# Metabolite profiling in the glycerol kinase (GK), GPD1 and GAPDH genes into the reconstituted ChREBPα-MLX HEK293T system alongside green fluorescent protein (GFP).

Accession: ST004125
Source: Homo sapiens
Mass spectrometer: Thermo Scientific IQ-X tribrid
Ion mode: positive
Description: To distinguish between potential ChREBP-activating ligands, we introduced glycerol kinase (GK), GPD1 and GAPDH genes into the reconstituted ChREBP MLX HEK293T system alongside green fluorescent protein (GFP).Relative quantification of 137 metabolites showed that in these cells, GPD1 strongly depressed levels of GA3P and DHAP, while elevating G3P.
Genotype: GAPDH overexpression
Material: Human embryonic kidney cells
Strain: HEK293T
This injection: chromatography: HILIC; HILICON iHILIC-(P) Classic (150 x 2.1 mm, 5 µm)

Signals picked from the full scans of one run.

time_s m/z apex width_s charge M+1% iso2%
406 166.073 4.6e4 11 - - -
408 357.214 3.3e5 11 1 17 -
408 294.112 3.2e5 8 1 10 -
408 112.076 2.9e5 9 - - -
408 143.082 2.5e5 8 - - -
408 118.082 1.6e5 6 - - -
408 125.071 1.3e5 15 - - -
408 360.141 1.0e5 15 - - -
408 188.176 8.9e4 15 - - -
408 236.059 6.2e4 8 - - -
408 267.101 5.6e4 11 - - -
408 313.053 5.2e4 8 - - -
408 304.133 5.0e4 11 - - -
408 300.069 4.5e4 9 - - -
408 158.081 4.5e4 8 - - -
408 226.144 4.3e4 14 - - -
408 187.108 4.1e4 17 - - -
409 233.114 6.8e5 8 1 8 -
409 102.128 5.9e5 35 - - -
409 227.103 4.5e5 8 - - -
409 231.098 4.2e5 14 1 9 -
409 385.220 4.2e5 8 1 17 -
409 151.054 3.6e5 6 - - -
409 180.087 3.6e5 17 - - -
409 208.064 3.6e5 8 1 12 -
409 122.081 3.5e5 8 - - -
409 190.108 3.2e5 12 1 10 -
409 293.081 3.2e5 6 - - -
409 298.097 2.8e5 15 1 10 -
409 131.082 2.8e5 8 - - -
409 290.135 2.7e5 8 - - -
409 168.066 2.6e5 14 1 11 -
409 162.076 2.5e5 44 - - -
409 218.114 2.4e5 15 - - -
409 132.077 2.3e5 8 - - -
409 245.113 2.0e5 26 - - -
409 286.140 1.8e5 9 - - -
409 100.112 1.8e5 14 - - -
409 99.055 1.7e5 14 - - -
409 216.087 1.6e5 12 - - -
